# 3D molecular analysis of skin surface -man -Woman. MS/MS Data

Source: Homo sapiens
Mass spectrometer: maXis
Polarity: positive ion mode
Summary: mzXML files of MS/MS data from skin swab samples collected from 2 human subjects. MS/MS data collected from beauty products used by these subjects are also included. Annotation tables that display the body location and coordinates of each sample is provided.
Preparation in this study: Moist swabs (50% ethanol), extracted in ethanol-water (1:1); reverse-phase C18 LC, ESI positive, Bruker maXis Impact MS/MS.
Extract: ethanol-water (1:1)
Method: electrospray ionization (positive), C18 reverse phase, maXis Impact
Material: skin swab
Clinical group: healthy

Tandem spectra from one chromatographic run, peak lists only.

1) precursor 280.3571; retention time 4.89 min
135.118 Th, 672
148.049 Th, 803
150.092 Th, 803
194.997 Th, 639
197.184 Th, 836
245.149 Th, 606
250.250 Th, 623
259.129 Th, 656
261.206 Th, 1000
278.178 Th, 656

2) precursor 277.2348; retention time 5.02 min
110.888 Th, 575
123.115 Th, 603
133.097 Th, 616
175.077 Th, 712
181.777 Th, 630
185.084 Th, 836
187.027 Th, 657
203.180 Th, 589
217.101 Th, 575
233.152 Th, 1000

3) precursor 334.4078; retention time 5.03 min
228.102 Th, 412
243.075 Th, 465
260.107 Th, 439
271.285 Th, 439
289.065 Th, 474
298.275 Th, 579
316.281 Th, 737
325.150 Th, 447
332.170 Th, 535
332.316 Th, 1000

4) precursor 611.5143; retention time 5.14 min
181.045 Th, 688
183.104 Th, 714
194.072 Th, 701
321.202 Th, 818
421.091 Th, 714
423.151 Th, 688
578.319 Th, 857
588.127 Th, 649
608.359 Th, 870
609.319 Th, 1000

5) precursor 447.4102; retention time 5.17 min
161.095 Th, 491
171.134 Th, 694
172.141 Th, 750
175.116 Th, 472
200.116 Th, 481
384.734 Th, 565
436.263 Th, 546
440.492 Th, 500
445.242 Th, 1000
445.272 Th, 528

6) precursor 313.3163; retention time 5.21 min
151.076 Th, 762
181.126 Th, 841
183.096 Th, 825
223.087 Th, 746
251.131 Th, 794
253.134 Th, 937
256.087 Th, 1000
265.174 Th, 730
269.207 Th, 825
287.163 Th, 730

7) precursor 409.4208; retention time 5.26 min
211.098 Th, 843
237.152 Th, 882
331.267 Th, 1000
367.114 Th, 941
372.160 Th, 882
375.218 Th, 921
391.250 Th, 863
393.200 Th, 823
398.700 Th, 1000
407.300 Th, 843

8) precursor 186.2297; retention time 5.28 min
101.066 Th, 842
112.868 Th, 1000
128.107 Th, 667
129.108 Th, 702
138.964 Th, 509
145.964 Th, 772
170.087 Th, 526
171.098 Th, 614
176.856 Th, 684
182.156 Th, 965

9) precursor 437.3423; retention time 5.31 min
125.021 Th, 471
191.115 Th, 434
229.098 Th, 434
321.187 Th, 500
334.033 Th, 471
373.424 Th, 471
375.083 Th, 434
401.941 Th, 434
419.283 Th, 453
435.270 Th, 1000

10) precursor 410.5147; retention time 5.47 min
138.064 Th, 822
170.103 Th, 875
228.031 Th, 840
239.167 Th, 929
270.150 Th, 750
305.035 Th, 929
338.137 Th, 803
341.159 Th, 929
392.231 Th, 803
403.183 Th, 1000

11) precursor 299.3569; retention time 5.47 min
125.106 Th, 260
152.027 Th, 316
165.078 Th, 254
203.180 Th, 254
211.208 Th, 277
239.087 Th, 542
242.183 Th, 266
258.252 Th, 328
275.261 Th, 271
282.280 Th, 1000

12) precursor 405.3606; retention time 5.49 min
113.112 Th, 887
136.924 Th, 758
228.741 Th, 855
249.137 Th, 903
263.151 Th, 1000
289.103 Th, 855
303.102 Th, 935
322.269 Th, 839
326.174 Th, 806
396.214 Th, 919
